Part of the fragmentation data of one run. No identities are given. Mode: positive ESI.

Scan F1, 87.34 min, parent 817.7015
[183.9992,999] [185.0110,150] [677.5721,44] [759.6285,53] [775.5636,44] [799.6738,260] [800.7676,51]

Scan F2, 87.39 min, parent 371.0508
[129.0805,137] [146.9257,108] [194.9751,221] [241.1792,89] [259.1570,351] [295.0571,88] [311.1367,177] [328.9839,999] [353.1446,383] [355.0490,460]

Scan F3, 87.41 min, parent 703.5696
[183.9694,999] [364.2372,86] [365.2741,86] [643.6901,50] [685.5518,254] [686.5416,60] [703.5793,124]

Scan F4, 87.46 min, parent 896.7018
[184.0064,420] [551.5624,999] [575.5657,239] [577.5520,109] [599.5605,277] [623.4937,391] [811.6914,172] [837.7744,479] [838.6921,105] [879.7083,873]

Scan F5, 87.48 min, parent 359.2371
[211.0990,156] [271.2779,194] [273.1638,116] [285.0090,371] [299.1100,398] [301.1691,265] [302.2408,175] [303.1547,159] [341.2488,999] [342.2356,382]

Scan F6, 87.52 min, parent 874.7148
[183.9569,329] [551.4995,147] [575.4824,846] [577.5120,894] [601.4913,999] [728.5919,81] [839.8524,106] [856.7328,119] [857.7838,886] [874.7157,137]

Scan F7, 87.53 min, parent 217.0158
[135.0995,114] [147.0595,123] [155.1124,122] [157.0645,360] [157.9387,999] [158.9680,106] [173.0277,170] [175.0672,173] [199.1201,464] [200.0959,112]

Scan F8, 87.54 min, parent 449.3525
[95.0845,566] [109.1004,561] [149.0221,857] [150.0257,890] [158.1718,409] [174.0791,363] [227.1971,378] [285.0993,332] [431.3601,999] [442.6936,352]

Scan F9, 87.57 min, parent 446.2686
[139.0543,72] [239.1485,59] [370.1789,56] [386.1962,119] [388.0854,67] [389.1685,75] [428.3586,331] [429.2651,466] [430.0326,999] [431.0380,67]

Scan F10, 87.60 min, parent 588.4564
[142.0207,137] [434.4198,120] [456.8693,145] [458.3732,123] [500.4800,136] [514.3500,176] [528.3162,312] [552.5938,141] [570.4265,999] [571.4169,595]

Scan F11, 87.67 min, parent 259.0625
[175.1417,230] [187.1371,186] [199.1313,298] [200.0598,199] [201.0848,175] [202.1686,232] [216.0218,154] [217.1107,404] [241.0915,999] [242.1217,487]

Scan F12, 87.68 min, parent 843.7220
[183.9752,999] [758.6240,59] [783.6641,42] [825.6826,334]

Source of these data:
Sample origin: Mus musculus
Study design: Lipidomics of mouse lungs during normal postnatal development, comparing post-natal day 7, day 14 and adult animals. Lipid fractions from a modified Folch extraction were analysed by LC-MS/MS.
Sample: strain: C57BL/6J; method: LC-MS/MS lipidomics, HSS T3 column, Velos Orbitrap, positive mode; material: lung
Data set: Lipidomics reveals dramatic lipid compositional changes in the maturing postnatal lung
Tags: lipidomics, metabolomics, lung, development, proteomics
